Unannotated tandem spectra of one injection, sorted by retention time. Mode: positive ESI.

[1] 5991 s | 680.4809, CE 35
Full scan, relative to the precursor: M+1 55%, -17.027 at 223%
strong (>30%): 450.591 479.547 545.962 663.068

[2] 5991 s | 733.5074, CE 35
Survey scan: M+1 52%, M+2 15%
strong (>30%): 612.456 715.502 716.338
medium (5-30%): 357.132 508.344 534.958 611.155 689.341

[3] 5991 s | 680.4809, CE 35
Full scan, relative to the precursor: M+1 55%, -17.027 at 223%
strong (>30%): 399.302 646.599 664.118
medium (5-30%): 332.169 491.278 581.868 610.066 644.027

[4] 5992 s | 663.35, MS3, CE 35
strong (>30%): 551.425 607.241
medium (5-30%): 607.872

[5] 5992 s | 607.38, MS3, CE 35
strong (>30%): 551.465
weak (<5%): 386.418

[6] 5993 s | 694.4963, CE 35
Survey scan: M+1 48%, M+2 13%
strong (>30%): 663.307
medium (5-30%): 607.357

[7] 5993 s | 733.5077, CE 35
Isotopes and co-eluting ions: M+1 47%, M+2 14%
strong (>30%): 328.304 612.329 677.749 715.537 716.351
medium (5-30%): 312.089 673.370 695.026

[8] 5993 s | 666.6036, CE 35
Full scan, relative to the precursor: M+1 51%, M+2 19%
strong (>30%): 609.484 610.511 648.352 649.541
medium (5-30%): 281.200 351.336 393.387 436.810 504.493 505.505 540.624 553.074 554.358 578.025

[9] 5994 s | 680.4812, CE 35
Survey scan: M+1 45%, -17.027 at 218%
strong (>30%): 443.915 450.975 457.505 511.762 619.134 663.228 663.907 664.675
medium (5-30%): 431.282 507.690

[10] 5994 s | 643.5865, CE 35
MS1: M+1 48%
strong (>30%): 432.982 437.497 625.661 626.475
medium (5-30%): 235.166 457.317 483.496 565.542 607.316 612.400

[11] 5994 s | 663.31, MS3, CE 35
strong (>30%): 551.243 607.396
weak (<5%): 495.667

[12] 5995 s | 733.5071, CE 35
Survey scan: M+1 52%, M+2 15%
strong (>30%): 715.089 716.130
medium (5-30%): 210.941 503.449 531.764 543.219 659.179 697.966 719.128

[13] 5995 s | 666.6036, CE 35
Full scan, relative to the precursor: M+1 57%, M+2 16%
strong (>30%): 525.119 553.334 554.447 610.239
medium (5-30%): 191.153 498.356 648.618

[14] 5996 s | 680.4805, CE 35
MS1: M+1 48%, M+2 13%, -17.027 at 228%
strong (>30%): 663.778
medium (5-30%): 555.630 581.822 664.541

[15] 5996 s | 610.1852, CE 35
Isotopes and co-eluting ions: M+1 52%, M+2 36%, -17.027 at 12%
strong (>30%): 355.111
medium (5-30%): 220.150 220.952 251.117 267.058 343.426 414.754 553.619 577.250 591.809 593.157

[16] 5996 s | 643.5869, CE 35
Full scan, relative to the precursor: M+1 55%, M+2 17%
strong (>30%): 195.155 594.343 607.022 625.509
medium (5-30%): 434.369

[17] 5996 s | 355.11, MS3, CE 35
strong (>30%): 267.055
medium (5-30%): 136.773
weak (<5%): 205.512

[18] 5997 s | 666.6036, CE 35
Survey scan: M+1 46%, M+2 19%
strong (>30%): 498.353
medium (5-30%): 552.191 552.921 554.636 610.529 621.287

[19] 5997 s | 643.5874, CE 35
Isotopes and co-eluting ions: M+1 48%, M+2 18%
strong (>30%): 555.682 594.476 607.319 613.108
medium (5-30%): 204.998

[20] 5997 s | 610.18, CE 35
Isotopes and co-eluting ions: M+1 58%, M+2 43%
strong (>30%): 355.042
medium (5-30%): 267.131 281.217 371.274 535.014 591.694
weak (<5%): 490.353 505.736 549.591 567.557 576.837

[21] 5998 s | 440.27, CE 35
strong (>30%): 384.363 405.009 422.205
medium (5-30%): 161.094 183.110 189.170 289.048 313.266 327.196 351.157 387.073 409.357

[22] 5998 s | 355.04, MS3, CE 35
strong (>30%): 267.074
medium (5-30%): 339.195
weak (<5%): 96.581 284.962

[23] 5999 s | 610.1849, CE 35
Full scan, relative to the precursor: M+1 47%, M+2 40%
strong (>30%): 355.163
medium (5-30%): 267.078 419.209 591.584
weak (<5%): 221.043 296.228 369.024 415.356 465.488 522.577 533.789 549.593 568.327 575.746 576.995 592.583

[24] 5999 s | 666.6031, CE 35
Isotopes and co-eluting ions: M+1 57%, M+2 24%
strong (>30%): 387.162 388.992 478.304 518.059

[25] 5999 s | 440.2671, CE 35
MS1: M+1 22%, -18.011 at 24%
strong (>30%): 217.221 263.297 326.188 383.688 384.404 386.833 422.315
medium (5-30%): 149.060 165.168 203.137 258.235 259.185 264.138 337.260 374.234 393.892 407.363 411.290 423.468 432.076

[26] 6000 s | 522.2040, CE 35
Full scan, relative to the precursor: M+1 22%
strong (>30%): 486.317
medium (5-30%): 179.110 299.786 365.886 487.067 504.787

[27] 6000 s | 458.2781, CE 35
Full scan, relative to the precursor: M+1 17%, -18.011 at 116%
strong (>30%): 427.107 437.453 440.435 441.466
medium (5-30%): 170.980 178.900 209.056 224.977 244.150 259.202 293.255 322.960 398.185 402.408 408.304 409.088 434.851

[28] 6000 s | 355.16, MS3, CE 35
strong (>30%): 267.051
weak (<5%): 285.213 339.026

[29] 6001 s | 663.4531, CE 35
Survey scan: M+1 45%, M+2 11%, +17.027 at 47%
strong (>30%): 552.411 607.543 608.443
medium (5-30%): 551.584
weak (<5%): 496.405

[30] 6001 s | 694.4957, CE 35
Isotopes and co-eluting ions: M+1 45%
strong (>30%): 664.326
medium (5-30%): 608.184
weak (<5%): 397.050 665.067

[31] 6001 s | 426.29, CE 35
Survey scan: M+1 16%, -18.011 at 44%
strong (>30%): 381.991 408.181
medium (5-30%): 141.063 197.203 281.107 373.002 408.988

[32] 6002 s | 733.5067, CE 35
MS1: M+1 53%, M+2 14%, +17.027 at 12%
strong (>30%): 508.500 716.087 717.384
medium (5-30%): 291.214 392.168 410.030 431.038 463.915 608.807 688.116

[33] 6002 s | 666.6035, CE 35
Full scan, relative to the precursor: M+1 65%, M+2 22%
strong (>30%): 279.321 553.320 585.366 593.613 610.265 638.807 649.313
medium (5-30%): 395.264 400.873 459.519 543.400 609.458

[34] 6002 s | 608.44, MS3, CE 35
strong (>30%): 552.274
medium (5-30%): 495.628 496.460

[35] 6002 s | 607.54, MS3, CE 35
strong (>30%): 495.254 551.435
medium (5-30%): 533.905
weak (<5%): 550.728

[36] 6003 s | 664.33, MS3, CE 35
strong (>30%): 608.424
medium (5-30%): 496.225 551.318 552.449 607.305

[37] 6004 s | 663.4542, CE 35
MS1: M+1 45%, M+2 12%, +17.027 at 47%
strong (>30%): 552.310 608.391
medium (5-30%): 496.391 551.325 607.525

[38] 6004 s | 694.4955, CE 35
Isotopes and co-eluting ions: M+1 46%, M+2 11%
strong (>30%): 664.470
medium (5-30%): 663.647
weak (<5%): 607.317 608.467

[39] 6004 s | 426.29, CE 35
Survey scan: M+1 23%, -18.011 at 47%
strong (>30%): 408.247
medium (5-30%): 127.955 132.955 163.158 213.264 223.204 245.296 255.046 332.298 339.401 367.867 370.289 394.848 409.343

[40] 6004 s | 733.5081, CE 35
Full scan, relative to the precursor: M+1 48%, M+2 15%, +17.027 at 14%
strong (>30%): 287.134 429.266 470.844 498.517 603.627 659.686 690.195 717.058
medium (5-30%): 348.036

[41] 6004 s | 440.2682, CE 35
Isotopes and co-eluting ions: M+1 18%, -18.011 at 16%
strong (>30%): 384.256 422.412
medium (5-30%): 175.152 191.148 199.205 205.029 234.155 241.848 333.235 352.928 358.236 366.129 383.265 391.327 404.368 408.071 408.953 423.083
weak (<5%): 214.978 411.868

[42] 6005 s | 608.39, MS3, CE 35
strong (>30%): 496.271 552.344
medium (5-30%): 495.364 551.299
weak (<5%): 440.192

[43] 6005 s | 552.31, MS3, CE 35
strong (>30%): 496.331
medium (5-30%): 439.414 440.572 495.261

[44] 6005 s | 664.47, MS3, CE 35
strong (>30%): 552.379 608.496
medium (5-30%): 551.340 607.826
weak (<5%): 496.281

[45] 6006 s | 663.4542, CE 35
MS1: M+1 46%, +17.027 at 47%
strong (>30%): 552.339 607.603 608.459
medium (5-30%): 551.376
weak (<5%): 496.588

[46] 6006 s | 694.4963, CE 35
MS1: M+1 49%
strong (>30%): 664.406
medium (5-30%): 608.449 663.664

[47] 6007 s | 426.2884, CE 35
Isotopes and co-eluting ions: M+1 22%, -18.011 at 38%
strong (>30%): 165.893 357.296 407.741 408.432 411.440
medium (5-30%): 132.916 164.870 220.986 259.137 293.202 339.098 356.334 361.312 380.238 385.036 390.320 390.947 395.272
weak (<5%): 287.175 324.295

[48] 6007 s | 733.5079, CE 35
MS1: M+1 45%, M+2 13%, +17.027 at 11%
strong (>30%): 504.315 613.448 646.197 650.077 715.989 717.374
medium (5-30%): 340.690 449.041 468.313 507.272 509.018 513.626 612.462 679.921 685.483 688.649

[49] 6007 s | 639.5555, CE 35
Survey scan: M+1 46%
strong (>30%): 387.087 389.264 621.707
medium (5-30%): 249.139 297.686 369.275 406.385 407.144 417.247 425.498 469.395 475.663 511.730 512.494 531.283 598.085 603.425 611.165 611.791 620.885 622.491
weak (<5%): 195.216 311.680 375.304 533.704 534.693 565.648 593.182

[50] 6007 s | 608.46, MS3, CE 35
strong (>30%): 552.219
medium (5-30%): 495.267 496.362

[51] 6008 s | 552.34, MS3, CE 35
strong (>30%): 496.454
medium (5-30%): 495.304
weak (<5%): 333.035 440.539

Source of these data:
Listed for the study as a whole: food metagenome, blank sample
Mass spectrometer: LTQ-FT (Thermo Fisher Scientific)
This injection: organism: food metagenome; food: Honey
Dataset: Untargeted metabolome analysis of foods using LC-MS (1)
